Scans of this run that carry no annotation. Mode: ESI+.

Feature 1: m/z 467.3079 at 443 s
```text
{89.057, 18%}
{97.100, 3%}
{133.083, 14%}
{144.074, 3%}
{155.103, 3%}
{166.088, 7%}
{177.112, 9%}
{195.126, 2%}
{199.122, 5%}
{221.136, 8%}
{232.127, 4%}
{239.144, 3%}
{265.164, 3%}
{283.262, 16%}
{298.170, 3%}
{351.200, 11%}
{351.701, 2%}
{377.204, 2%}
{456.312, 6%}
{456.813, 6%}
{464.841, 3%}
{467.309, 100%}
```

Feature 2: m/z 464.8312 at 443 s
```text
{85.098, 39%}
{89.055, 39%}
{133.085, 100%}
{171.059, 20%}
{177.107, 74%}
{186.116, 18%}
{188.102, 44%}
{199.120, 20%}
{210.108, 24%}
{232.132, 28%}
{240.145, 19%}
{267.143, 18%}
{283.259, 35%}
{329.187, 27%}
{333.199, 18%}
{351.194, 91%}
{351.701, 16%}
{362.215, 20%}
{437.237, 24%}
{445.335, 21%}
{456.814, 54%}
{463.304, 21%}
```

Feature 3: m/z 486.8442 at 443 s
```text
{89.058, 87%}
{117.094, 17%}
{133.086, 84%}
{166.088, 60%}
{169.192, 18%}
{177.113, 62%}
{188.101, 100%}
{210.116, 42%}
{221.137, 19%}
{232.131, 34%}
{265.234, 29%}
{276.151, 73%}
{283.254, 19%}
{299.284, 27%}
{300.184, 19%}
{353.658, 18%}
{363.231, 26%}
{443.316, 24%}
{456.311, 21%}
{478.336, 75%}
{478.837, 27%}
{483.301, 23%}
```

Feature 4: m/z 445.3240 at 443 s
```text
{80.053, 13%}
{89.055, 79%}
{111.129, 12%}
{124.078, 16%}
{133.083, 100%}
{134.090, 23%}
{146.094, 12%}
{155.097, 45%}
{177.105, 21%}
{178.120, 22%}
{199.124, 12%}
{206.171, 13%}
{221.133, 13%}
{239.142, 11%}
{255.142, 14%}
{265.180, 14%}
{283.167, 12%}
{283.270, 16%}
{327.194, 13%}
{329.194, 19%}
{353.220, 12%}
{443.295, 13%}
```

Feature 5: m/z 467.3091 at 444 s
```text
{85.100, 5%}
{89.056, 14%}
{102.067, 3%}
{133.084, 10%}
{144.076, 6%}
{146.094, 2%}
{177.110, 10%}
{188.102, 5%}
{221.140, 4%}
{232.124, 3%}
{254.136, 5%}
{283.262, 8%}
{330.197, 2%}
{351.194, 6%}
{351.214, 5%}
{351.706, 5%}
{360.710, 2%}
{419.225, 2%}
{456.322, 11%}
{456.822, 3%}
{465.311, 3%}
{467.310, 100%}
```

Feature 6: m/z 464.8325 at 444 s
```text
{80.053, 50%}
{84.090, 32%}
{89.057, 96%}
{97.098, 50%}
{114.132, 34%}
{117.086, 30%}
{133.080, 55%}
{144.075, 38%}
{165.088, 53%}
{177.111, 85%}
{188.101, 30%}
{210.120, 100%}
{232.129, 43%}
{254.148, 61%}
{298.163, 45%}
{299.295, 73%}
{343.162, 31%}
{351.201, 70%}
{378.205, 45%}
{450.949, 34%}
{456.758, 31%}
{457.826, 33%}
```

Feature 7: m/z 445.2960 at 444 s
```text
{85.099, 7%}
{89.056, 38%}
{98.980, 6%}
{107.069, 8%}
{117.086, 7%}
{133.083, 28%}
{135.031, 9%}
{146.092, 15%}
{155.098, 14%}
{177.027, 8%}
{177.110, 31%}
{239.153, 9%}
{243.150, 14%}
{251.046, 9%}
{283.259, 6%}
{284.266, 6%}
{327.202, 13%}
{329.188, 8%}
{434.293, 11%}
{437.243, 8%}
{443.259, 8%}
{445.296, 100%}
```

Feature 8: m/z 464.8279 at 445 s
```text
{80.053, 43%}
{85.099, 34%}
{89.058, 100%}
{133.085, 56%}
{144.075, 26%}
{165.090, 22%}
{166.089, 88%}
{239.148, 26%}
{243.152, 29%}
{283.264, 24%}
{351.202, 49%}
{351.693, 25%}
{360.199, 21%}
{377.210, 41%}
{396.750, 29%}
{421.356, 20%}
{427.354, 19%}
{428.367, 27%}
{456.819, 43%}
{457.317, 31%}
{460.309, 20%}
{463.315, 31%}
```

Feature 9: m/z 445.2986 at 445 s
```text
{80.052, 5%}
{81.117, 5%}
{85.099, 4%}
{89.058, 23%}
{109.085, 4%}
{111.104, 5%}
{121.096, 4%}
{124.080, 6%}
{133.084, 23%}
{149.136, 4%}
{155.173, 4%}
{178.114, 4%}
{210.114, 5%}
{212.135, 5%}
{221.124, 4%}
{265.165, 6%}
{283.267, 10%}
{287.244, 5%}
{315.226, 4%}
{325.116, 4%}
{443.309, 7%}
{445.293, 100%}
```

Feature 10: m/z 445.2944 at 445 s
```text
{89.059, 21%}
{111.070, 7%}
{133.085, 7%}
{144.074, 11%}
{146.089, 7%}
{166.086, 5%}
{188.104, 11%}
{195.097, 6%}
{256.153, 9%}
{263.207, 8%}
{265.170, 7%}
{275.195, 5%}
{283.262, 8%}
{293.721, 5%}
{329.184, 11%}
{340.218, 9%}
{342.261, 5%}
{399.237, 8%}
{434.796, 7%}
{442.754, 7%}
{443.293, 14%}
{445.296, 100%}
```

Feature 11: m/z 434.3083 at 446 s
```text
{89.060, 26%}
{93.065, 8%}
{98.984, 100%}
{111.114, 10%}
{134.087, 9%}
{165.103, 11%}
{177.107, 14%}
{194.993, 9%}
{210.114, 10%}
{221.136, 9%}
{239.223, 10%}
{240.106, 11%}
{265.170, 8%}
{283.215, 14%}
{283.255, 12%}
{317.247, 10%}
{329.180, 8%}
{355.276, 8%}
{359.258, 8%}
{376.873, 13%}
{377.271, 9%}
{432.672, 12%}
```

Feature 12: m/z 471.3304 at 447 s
```text
{89.056, 4%}
{95.082, 3%}
{133.083, 2%}
{146.060, 2%}
{183.167, 2%}
{250.775, 3%}
{253.714, 2%}
{261.139, 3%}
{262.869, 2%}
{265.251, 3%}
{272.184, 3%}
{289.283, 3%}
{305.710, 3%}
{309.265, 3%}
{310.283, 4%}
{358.273, 2%}
{376.969, 2%}
{397.250, 2%}
{468.824, 4%}
{468.853, 2%}
{469.320, 11%}
{471.327, 100%}
```

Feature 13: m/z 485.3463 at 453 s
```text
{85.028, 6%}
{117.086, 4%}
{140.113, 6%}
{203.127, 10%}
{211.139, 4%}
{217.153, 9%}
{298.279, 4%}
{303.228, 5%}
{336.324, 5%}
{385.831, 6%}
{387.756, 4%}
{467.387, 4%}
{476.831, 4%}
{476.904, 4%}
{482.225, 3%}
{485.344, 100%}
```

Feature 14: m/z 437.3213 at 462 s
```text
{80.972, 5%}
{90.090, 3%}
{95.084, 3%}
{98.982, 66%}
{116.993, 4%}
{128.147, 4%}
{177.107, 3%}
{199.164, 4%}
{227.202, 5%}
{228.133, 3%}
{239.241, 4%}
{259.235, 3%}
{261.261, 3%}
{283.266, 3%}
{344.848, 5%}
{381.169, 3%}
{426.940, 5%}
{428.097, 3%}
{428.292, 3%}
{437.323, 100%}
```

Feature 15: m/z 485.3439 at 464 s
```text
{85.096, 2%}
{99.117, 2%}
{117.085, 2%}
{119.087, 2%}
{155.103, 3%}
{251.024, 3%}
{255.233, 2%}
{278.249, 1%}
{287.136, 2%}
{313.270, 2%}
{347.290, 2%}
{351.171, 2%}
{358.061, 2%}
{367.315, 2%}
{378.321, 2%}
{425.196, 2%}
{448.974, 2%}
{465.374, 2%}
{481.654, 2%}
{482.351, 25%}
{483.361, 8%}
{485.344, 100%}
```

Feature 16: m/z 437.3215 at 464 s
```text
{98.982, 46%}
{109.098, 4%}
{116.992, 4%}
{156.891, 4%}
{166.092, 3%}
{177.163, 4%}
{187.146, 4%}
{188.148, 4%}
{193.194, 4%}
{195.122, 2%}
{215.002, 4%}
{227.201, 3%}
{379.192, 3%}
{435.310, 5%}
{437.323, 100%}
```

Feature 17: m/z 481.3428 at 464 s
```text
{89.059, 4%}
{98.986, 2%}
{116.993, 2%}
{117.089, 2%}
{133.057, 2%}
{170.065, 2%}
{177.111, 2%}
{220.140, 2%}
{239.147, 3%}
{267.141, 2%}
{284.804, 2%}
{306.209, 2%}
{317.242, 2%}
{325.098, 2%}
{361.309, 2%}
{363.252, 1%}
{404.272, 2%}
{435.363, 4%}
{467.375, 2%}
{479.064, 1%}
{479.421, 2%}
{481.349, 100%}
```

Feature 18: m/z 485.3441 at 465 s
```text
{135.114, 2%}
{151.146, 2%}
{177.106, 1%}
{199.171, 2%}
{225.117, 2%}
{257.139, 3%}
{275.077, 2%}
{283.172, 3%}
{302.087, 2%}
{307.259, 2%}
{353.216, 2%}
{353.319, 2%}
{354.789, 2%}
{364.373, 2%}
{377.207, 1%}
{399.238, 2%}
{405.354, 2%}
{440.318, 1%}
{482.353, 15%}
{483.324, 5%}
{483.356, 10%}
{485.344, 100%}
```

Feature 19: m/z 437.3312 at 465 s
```text
{89.060, 4%}
{95.084, 11%}
{98.965, 8%}
{98.982, 50%}
{116.992, 6%}
{122.973, 4%}
{144.956, 3%}
{267.163, 3%}
{267.190, 9%}
{307.233, 4%}
{377.108, 7%}
{379.195, 5%}
{381.320, 4%}
{391.346, 5%}
{419.380, 8%}
{423.302, 3%}
{437.326, 100%}
```

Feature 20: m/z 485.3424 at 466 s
```text
{89.057, 4%}
{117.089, 3%}
{119.084, 2%}
{212.072, 3%}
{227.191, 3%}
{277.284, 2%}
{283.262, 2%}
{310.153, 3%}
{314.169, 2%}
{321.110, 3%}
{387.237, 4%}
{400.169, 2%}
{432.057, 2%}
{439.854, 3%}
{448.164, 2%}
{462.852, 2%}
{465.286, 2%}
{479.939, 2%}
{482.351, 6%}
{482.497, 2%}
{483.352, 14%}
{485.343, 100%}
```

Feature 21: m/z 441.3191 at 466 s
```text
{89.058, 5%}
{96.978, 8%}
{98.982, 5%}
{184.886, 5%}
{189.930, 5%}
{207.170, 8%}
{265.244, 5%}
{266.169, 6%}
{319.294, 8%}
{365.333, 4%}
{367.195, 5%}
{371.223, 6%}
{383.287, 6%}
{395.313, 5%}
{438.414, 8%}
{438.511, 6%}
{439.299, 6%}
{439.505, 8%}
{441.317, 100%}
```

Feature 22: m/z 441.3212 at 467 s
```text
{87.043, 7%}
{111.112, 6%}
{147.113, 10%}
{151.143, 5%}
{192.969, 11%}
{263.275, 5%}
{322.323, 8%}
{351.181, 8%}
{411.158, 5%}
{423.212, 15%}
{438.494, 6%}
{439.232, 15%}
{439.323, 6%}
{441.317, 100%}
```

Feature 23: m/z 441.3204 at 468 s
```text
{95.081, 4%}
{109.029, 3%}
{133.080, 5%}
{149.127, 5%}
{175.099, 5%}
{179.180, 5%}
{262.257, 4%}
{273.118, 5%}
{327.142, 3%}
{351.189, 5%}
{401.198, 6%}
{438.502, 14%}
{439.234, 4%}
{439.324, 4%}
{441.318, 100%}
```

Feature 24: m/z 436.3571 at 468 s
```text
{98.983, 100%}
{116.991, 12%}
{133.084, 6%}
{149.132, 3%}
{193.159, 5%}
{215.185, 6%}
{220.993, 6%}
{229.996, 4%}
{267.159, 7%}
{325.142, 5%}
{337.207, 5%}
{343.340, 5%}
{372.806, 4%}
{377.266, 4%}
{382.311, 8%}
{391.333, 11%}
```

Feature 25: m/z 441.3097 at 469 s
```text
{87.041, 7%}
{89.060, 9%}
{95.084, 8%}
{122.104, 6%}
{148.116, 11%}
{182.992, 7%}
{195.101, 6%}
{208.014, 12%}
{251.099, 13%}
{263.271, 10%}
{283.146, 12%}
{319.305, 9%}
{321.313, 7%}
{323.164, 9%}
{325.291, 8%}
{367.197, 7%}
{394.199, 10%}
{411.220, 6%}
{439.192, 8%}
{439.283, 8%}
{439.363, 7%}
{441.315, 100%}
```

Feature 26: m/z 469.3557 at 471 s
```text
{89.056, 8%}
{95.080, 7%}
{107.088, 11%}
{119.080, 8%}
{135.119, 8%}
{139.066, 11%}
{154.937, 10%}
{183.157, 12%}
{183.177, 7%}
{190.134, 7%}
{237.160, 7%}
{242.279, 7%}
{245.017, 10%}
{347.210, 8%}
{449.251, 7%}
{466.318, 14%}
{466.535, 29%}
{467.326, 15%}
{467.372, 14%}
{467.461, 11%}
{467.535, 27%}
{469.349, 100%}
```

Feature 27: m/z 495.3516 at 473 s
```text
{89.057, 25%}
{95.081, 3%}
{102.066, 3%}
{133.085, 33%}
{146.097, 7%}
{177.111, 16%}
{221.137, 8%}
{267.179, 7%}
{267.264, 3%}
{285.714, 3%}
{297.283, 6%}
{299.283, 4%}
{311.294, 100%}
{311.335, 3%}
{312.297, 25%}
{313.307, 6%}
{314.313, 3%}
{356.318, 4%}
{362.253, 3%}
{402.279, 3%}
{457.348, 3%}
{492.844, 3%}
```

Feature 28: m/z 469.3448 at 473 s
```text
{141.085, 4%}
{157.959, 4%}
{233.150, 5%}
{237.994, 3%}
{269.028, 4%}
{289.278, 3%}
{290.273, 4%}
{291.267, 3%}
{300.069, 2%}
{311.289, 12%}
{312.298, 3%}
{314.275, 3%}
{349.304, 3%}
{424.412, 2%}
{466.301, 8%}
{466.440, 4%}
{466.535, 11%}
{467.329, 3%}
{467.530, 2%}
{467.844, 2%}
{469.350, 100%}
```

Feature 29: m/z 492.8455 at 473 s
```text
{89.058, 12%}
{98.980, 4%}
{124.117, 5%}
{133.085, 14%}
{155.107, 4%}
{177.115, 4%}
{221.135, 6%}
{222.145, 5%}
{250.179, 4%}
{265.161, 5%}
{267.266, 5%}
{272.700, 5%}
{283.263, 4%}
{297.279, 13%}
{298.283, 6%}
{299.275, 4%}
{311.291, 100%}
{312.296, 22%}
{389.057, 5%}
{415.189, 4%}
{453.322, 4%}
{491.315, 6%}
```

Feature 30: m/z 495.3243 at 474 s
```text
{83.086, 5%}
{89.057, 22%}
{98.065, 3%}
{98.982, 4%}
{109.095, 3%}
{124.078, 3%}
{133.083, 14%}
{177.110, 19%}
{193.147, 3%}
{221.138, 4%}
{265.157, 4%}
{267.269, 4%}
{309.185, 3%}
{311.189, 4%}
{311.293, 95%}
{312.298, 23%}
{313.301, 7%}
{425.298, 4%}
{484.862, 3%}
{485.288, 3%}
{493.353, 4%}
{495.321, 100%}
```

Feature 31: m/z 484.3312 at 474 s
```text
{81.068, 5%}
{87.044, 15%}
{92.121, 6%}
{97.100, 5%}
{111.115, 11%}
{115.109, 6%}
{117.087, 5%}
{133.080, 18%}
{135.110, 6%}
{151.145, 5%}
{184.111, 6%}
{212.119, 5%}
{249.249, 5%}
{260.102, 7%}
{265.162, 6%}
{267.264, 6%}
{283.169, 6%}
{311.294, 100%}
{312.302, 32%}
{331.213, 6%}
{361.316, 5%}
{482.271, 7%}
```

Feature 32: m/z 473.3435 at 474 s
```text
{85.102, 3%}
{87.041, 5%}
{89.058, 28%}
{95.083, 10%}
{97.096, 4%}
{117.091, 4%}
{133.085, 16%}
{177.106, 5%}
{199.129, 6%}
{217.952, 3%}
{221.126, 6%}
{222.144, 4%}
{250.261, 4%}
{289.081, 4%}
{311.294, 100%}
{312.296, 20%}
{313.319, 3%}
{324.333, 4%}
{356.938, 3%}
{459.193, 4%}
{470.366, 4%}
{471.334, 18%}
```

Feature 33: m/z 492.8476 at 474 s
```text
{80.052, 8%}
{87.043, 8%}
{89.058, 17%}
{112.070, 6%}
{133.085, 26%}
{134.087, 5%}
{157.124, 6%}
{177.111, 11%}
{179.127, 6%}
{188.103, 8%}
{199.205, 5%}
{239.143, 7%}
{243.148, 6%}
{268.264, 7%}
{297.269, 14%}
{298.274, 10%}
{311.293, 100%}
{312.295, 25%}
{328.227, 6%}
{351.203, 5%}
{371.247, 5%}
{401.260, 6%}
```

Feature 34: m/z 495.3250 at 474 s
```text
{89.058, 8%}
{95.082, 1%}
{98.982, 1%}
{117.087, 1%}
{124.075, 1%}
{133.086, 15%}
{134.094, 1%}
{155.095, 4%}
{177.113, 6%}
{207.213, 1%}
{213.135, 1%}
{221.143, 2%}
{249.252, 2%}
{267.269, 1%}
{272.197, 2%}
{283.258, 1%}
{301.213, 1%}
{311.293, 50%}
{312.295, 14%}
{351.725, 2%}
{484.319, 2%}
{495.322, 100%}
```

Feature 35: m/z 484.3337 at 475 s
```text
{81.068, 4%}
{85.101, 4%}
{89.060, 8%}
{91.075, 4%}
{95.085, 5%}
{99.115, 5%}
{107.085, 4%}
{109.099, 4%}
{133.085, 4%}
{138.135, 6%}
{144.072, 5%}
{162.966, 9%}
{210.109, 10%}
{231.200, 6%}
{267.269, 4%}
{268.278, 4%}
{293.206, 6%}
{311.291, 100%}
{312.297, 7%}
{333.184, 5%}
{455.298, 5%}
{484.338, 7%}
```

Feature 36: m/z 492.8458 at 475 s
```text
{89.058, 18%}
{107.067, 4%}
{124.086, 6%}
{133.054, 3%}
{133.083, 41%}
{165.166, 4%}
{177.109, 8%}
{210.117, 4%}
{267.266, 7%}
{272.193, 5%}
{272.700, 4%}
{297.275, 7%}
{299.227, 6%}
{311.294, 100%}
{312.298, 41%}
{313.296, 4%}
{318.197, 4%}
{377.210, 6%}
{399.753, 4%}
{463.028, 5%}
{484.338, 8%}
{490.354, 5%}
```

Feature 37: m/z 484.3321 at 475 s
```text
{85.101, 6%}
{87.042, 4%}
{89.057, 7%}
{97.099, 12%}
{115.103, 4%}
{166.094, 7%}
{177.115, 11%}
{188.108, 13%}
{227.215, 4%}
{232.128, 9%}
{249.250, 8%}
{254.147, 4%}
{257.223, 5%}
{299.266, 4%}
{310.255, 5%}
{311.295, 100%}
{312.294, 23%}
{327.904, 5%}
{356.757, 5%}
{377.202, 9%}
{391.203, 4%}
{464.405, 5%}
```

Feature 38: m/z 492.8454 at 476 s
```text
{83.084, 16%}
{89.058, 17%}
{95.081, 8%}
{98.980, 11%}
{158.124, 8%}
{177.111, 18%}
{188.107, 10%}
{245.113, 8%}
{254.137, 7%}
{265.160, 8%}
{267.264, 10%}
{270.310, 8%}
{283.258, 7%}
{287.813, 7%}
{297.286, 8%}
{311.294, 100%}
{312.298, 17%}
{359.758, 8%}
{364.835, 7%}
{426.330, 6%}
{437.227, 8%}
{491.317, 8%}
```

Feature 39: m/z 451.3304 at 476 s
```text
{83.084, 13%}
{89.057, 7%}
{95.082, 6%}
{98.983, 40%}
{116.994, 6%}
{133.083, 12%}
{134.087, 6%}
{177.106, 8%}
{183.169, 23%}
{184.178, 11%}
{241.990, 8%}
{278.247, 5%}
{287.030, 7%}
{309.784, 6%}
{311.294, 100%}
{312.294, 12%}
{417.384, 7%}
{433.353, 7%}
{434.352, 6%}
{448.741, 9%}
{448.789, 7%}
{449.192, 7%}
```

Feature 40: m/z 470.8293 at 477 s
```text
{82.069, 14%}
{89.055, 11%}
{97.098, 8%}
{102.065, 10%}
{117.087, 11%}
{133.081, 23%}
{135.121, 11%}
{152.154, 7%}
{168.097, 12%}
{177.108, 13%}
{183.140, 8%}
{231.171, 7%}
{240.152, 7%}
{292.284, 10%}
{309.194, 6%}
{311.293, 100%}
{312.293, 15%}
{409.322, 7%}
{468.220, 7%}
{468.281, 8%}
{468.529, 20%}
{469.269, 7%}
```

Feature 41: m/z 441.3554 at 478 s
```text
{88.046, 7%}
{269.176, 5%}
{302.820, 5%}
{311.287, 21%}
{325.271, 8%}
{384.307, 7%}
{438.494, 12%}
{439.289, 5%}
{439.331, 5%}
{441.360, 100%}
```

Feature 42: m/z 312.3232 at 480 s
```text
{88.075, 3%}
{89.078, 4%}
{97.063, 4%}
{196.129, 2%}
{214.893, 3%}
{253.895, 2%}
{270.270, 2%}
{271.277, 2%}
{281.158, 2%}
{310.000, 2%}
{310.290, 3%}
{310.322, 5%}
{312.324, 100%}
```

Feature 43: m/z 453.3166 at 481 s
```text
{85.098, 6%}
{98.983, 23%}
{133.082, 6%}
{176.948, 6%}
{182.124, 5%}
{239.142, 5%}
{259.100, 7%}
{265.162, 5%}
{285.813, 5%}
{301.266, 5%}
{309.078, 5%}
{337.095, 6%}
{351.192, 4%}
{410.242, 4%}
{436.407, 3%}
{445.946, 5%}
{453.321, 100%}
```

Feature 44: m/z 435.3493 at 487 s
```text
{98.982, 100%}
{108.086, 8%}
{116.993, 10%}
{139.990, 6%}
{169.162, 8%}
{180.980, 4%}
{194.991, 6%}
{195.056, 6%}
{211.148, 6%}
{212.974, 6%}
{215.021, 8%}
{228.999, 6%}
{232.996, 7%}
{281.195, 5%}
{298.068, 5%}
{405.123, 5%}
{433.301, 25%}
```

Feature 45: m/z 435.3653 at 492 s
```text
{81.068, 4%}
{98.982, 100%}
{109.099, 3%}
{110.031, 4%}
{116.985, 7%}
{127.064, 4%}
{177.127, 2%}
{194.999, 6%}
{196.976, 4%}
{211.230, 3%}
{211.243, 3%}
{213.014, 3%}
{267.176, 10%}
{283.087, 4%}
{311.293, 66%}
{312.234, 4%}
{312.291, 3%}
{393.138, 3%}
{410.283, 3%}
{417.174, 3%}
{423.247, 4%}
{433.304, 9%}
```

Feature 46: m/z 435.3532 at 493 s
```text
{81.068, 5%}
{85.096, 5%}
{97.100, 4%}
{98.982, 100%}
{116.993, 11%}
{133.082, 6%}
{135.112, 4%}
{147.116, 5%}
{164.983, 8%}
{176.984, 4%}
{194.985, 5%}
{197.010, 5%}
{199.008, 5%}
{199.973, 5%}
{210.181, 6%}
{240.270, 4%}
{267.169, 10%}
{311.295, 46%}
{312.298, 6%}
{314.306, 7%}
{393.333, 4%}
{433.297, 9%}
```

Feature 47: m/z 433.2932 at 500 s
```text
{98.982, 100%}
{109.098, 10%}
{115.091, 7%}
{116.994, 29%}
{129.119, 8%}
{137.061, 13%}
{155.140, 5%}
{167.070, 5%}
{178.996, 6%}
{186.136, 6%}
{191.904, 6%}
{194.994, 9%}
{197.009, 5%}
{211.990, 7%}
{231.996, 5%}
{247.016, 6%}
{269.280, 6%}
{307.178, 7%}
{393.298, 7%}
{431.348, 5%}
{431.401, 5%}
{433.297, 23%}
```

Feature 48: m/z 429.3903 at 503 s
```text
{99.078, 7%}
{109.099, 100%}
{110.102, 17%}
{113.014, 7%}
{123.115, 11%}
{127.110, 19%}
{165.093, 10%}
{167.068, 5%}
{185.138, 5%}
{252.263, 5%}
{285.247, 5%}
{287.195, 6%}
{311.286, 4%}
{345.269, 4%}
{360.104, 5%}
{393.370, 16%}
{394.392, 5%}
{411.376, 3%}
{412.384, 5%}
{427.300, 32%}
{429.384, 3%}
```

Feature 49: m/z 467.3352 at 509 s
```text
{80.045, 13%}
{89.058, 20%}
{110.099, 10%}
{132.096, 11%}
{184.981, 10%}
{185.985, 10%}
{195.117, 10%}
{209.010, 12%}
{211.054, 10%}
{214.214, 8%}
{215.177, 8%}
{251.128, 14%}
{282.201, 16%}
{309.188, 9%}
{325.271, 9%}
{334.308, 12%}
{357.064, 11%}
{367.219, 10%}
{464.378, 14%}
{464.522, 19%}
{465.313, 16%}
{467.330, 100%}
```

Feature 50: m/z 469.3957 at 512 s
```text
{95.084, 14%}
{98.983, 19%}
{106.947, 14%}
{114.126, 13%}
{123.122, 17%}
{127.141, 10%}
{178.074, 14%}
{229.010, 11%}
{255.159, 14%}
{269.186, 12%}
{276.090, 11%}
{309.277, 11%}
{339.339, 18%}
{382.727, 11%}
{402.737, 11%}
{466.532, 100%}
{467.262, 19%}
{467.338, 89%}
{467.394, 11%}
{467.495, 63%}
{467.542, 64%}
{467.832, 13%}
```

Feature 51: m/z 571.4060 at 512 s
```text
{80.055, 2%}
{81.027, 3%}
{86.059, 3%}
{87.039, 5%}
{101.092, 2%}
{115.111, 3%}
{117.091, 3%}
{159.136, 3%}
{173.151, 8%}
{185.138, 2%}
{214.152, 5%}
{215.148, 3%}
{243.175, 8%}
{286.210, 3%}
{312.321, 3%}
{317.326, 3%}
{348.297, 2%}
{568.562, 4%}
{569.255, 6%}
{569.349, 5%}
{569.404, 100%}
{571.409, 10%}
```

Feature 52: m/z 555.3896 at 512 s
```text
{99.077, 4%}
{102.102, 4%}
{131.098, 3%}
{135.094, 4%}
{149.094, 3%}
{175.128, 6%}
{187.146, 4%}
{215.067, 4%}
{280.268, 6%}
{283.163, 5%}
{283.260, 3%}
{285.008, 3%}
{297.269, 3%}
{421.123, 3%}
{439.507, 3%}
{475.358, 4%}
{507.498, 4%}
{530.347, 4%}
{535.440, 4%}
{535.535, 3%}
{552.525, 4%}
{555.388, 100%}
```

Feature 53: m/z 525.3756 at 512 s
```text
{89.057, 15%}
{95.085, 9%}
{100.120, 8%}
{115.115, 14%}
{149.054, 7%}
{151.074, 7%}
{173.112, 9%}
{188.907, 9%}
{199.129, 8%}
{228.164, 10%}
{300.229, 7%}
{329.817, 8%}
{343.196, 11%}
{345.180, 9%}
{446.014, 15%}
{451.344, 8%}
{498.197, 11%}
{509.395, 8%}
{522.547, 7%}
{522.590, 23%}
{523.589, 14%}
{525.378, 100%}
```

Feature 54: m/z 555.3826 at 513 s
```text
{87.044, 9%}
{111.083, 7%}
{117.089, 7%}
{121.096, 7%}
{124.089, 5%}
{133.086, 5%}
{140.957, 6%}
{190.899, 6%}
{204.129, 6%}
{208.910, 5%}
{280.266, 6%}
{282.277, 13%}
{297.263, 8%}
{299.296, 6%}
{309.228, 5%}
{309.327, 6%}
{334.773, 7%}
{376.367, 6%}
{450.353, 5%}
{553.351, 8%}
{553.476, 6%}
{555.388, 100%}
```

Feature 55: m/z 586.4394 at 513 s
```text
{87.077, 14%}
{109.100, 14%}
{111.119, 15%}
{115.073, 13%}
{125.987, 12%}
{131.860, 14%}
{157.096, 12%}
{185.115, 12%}
{201.163, 14%}
{214.135, 12%}
{276.278, 12%}
{290.192, 15%}
{291.215, 13%}
{292.219, 13%}
{301.161, 18%}
{311.296, 28%}
{385.389, 12%}
{477.386, 16%}
{525.414, 19%}
{582.904, 21%}
{583.412, 23%}
{586.438, 100%}
```

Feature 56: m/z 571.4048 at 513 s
```text
{81.033, 6%}
{101.097, 4%}
{115.075, 4%}
{115.109, 6%}
{117.089, 14%}
{173.151, 27%}
{174.154, 8%}
{175.135, 4%}
{214.160, 4%}
{222.129, 5%}
{231.173, 7%}
{243.173, 4%}
{255.159, 4%}
{291.215, 6%}
{300.281, 6%}
{348.297, 6%}
{365.292, 6%}
{433.234, 4%}
{446.327, 4%}
{568.567, 4%}
{569.323, 5%}
{569.403, 100%}
```

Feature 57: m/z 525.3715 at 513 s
```text
{85.096, 6%}
{107.034, 10%}
{111.117, 6%}
{117.089, 11%}
{135.115, 5%}
{162.908, 7%}
{190.898, 6%}
{233.172, 5%}
{247.239, 7%}
{255.225, 6%}
{259.070, 7%}
{289.163, 7%}
{291.217, 6%}
{345.343, 5%}
{368.125, 9%}
{385.265, 6%}
{441.312, 5%}
{508.284, 5%}
{510.404, 6%}
{522.595, 35%}
{523.605, 23%}
{525.374, 100%}
```

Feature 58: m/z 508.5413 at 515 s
```text
{102.090, 5%}
{115.075, 4%}
{116.106, 5%}
{133.095, 4%}
{142.020, 6%}
{166.125, 5%}
{175.129, 10%}
{264.711, 6%}
{276.164, 4%}
{276.936, 5%}
{283.265, 4%}
{284.299, 5%}
{301.273, 5%}
{304.875, 5%}
{311.294, 9%}
{322.240, 5%}
{404.722, 6%}
{449.326, 5%}
{465.340, 5%}
{465.380, 4%}
{505.330, 5%}
{508.546, 100%}
```

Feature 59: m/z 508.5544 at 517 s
```text
{88.047, 7%}
{103.073, 7%}
{108.085, 9%}
{125.002, 7%}
{157.122, 9%}
{164.984, 6%}
{175.147, 8%}
{200.905, 7%}
{225.134, 7%}
{226.213, 7%}
{233.174, 15%}
{256.265, 11%}
{270.045, 9%}
{283.178, 6%}
{284.327, 6%}
{302.277, 12%}
{311.303, 9%}
{330.195, 8%}
{333.340, 6%}
{365.320, 6%}
{506.333, 8%}
{508.548, 100%}
```

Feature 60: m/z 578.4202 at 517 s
```text
{81.027, 10%}
{81.068, 12%}
{86.059, 12%}
{89.057, 11%}
{116.065, 7%}
{121.097, 9%}
{130.084, 9%}
{148.983, 7%}
{157.155, 8%}
{235.146, 11%}
{250.188, 15%}
{279.211, 11%}
{279.705, 8%}
{308.225, 11%}
{339.327, 100%}
{340.330, 30%}
{410.346, 8%}
{523.433, 9%}
{559.445, 9%}
{565.588, 8%}
{575.371, 7%}
{576.407, 8%}
```

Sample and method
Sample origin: Homo sapiens
Acquired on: maXis impact HD
Study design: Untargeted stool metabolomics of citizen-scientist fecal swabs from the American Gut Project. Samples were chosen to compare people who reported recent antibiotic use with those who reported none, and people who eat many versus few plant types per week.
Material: stool (fecal swab)
Method: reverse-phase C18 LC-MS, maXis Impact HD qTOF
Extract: 90% ethanol-water
Dataset: American Gut Phase 1 - Metabolomics
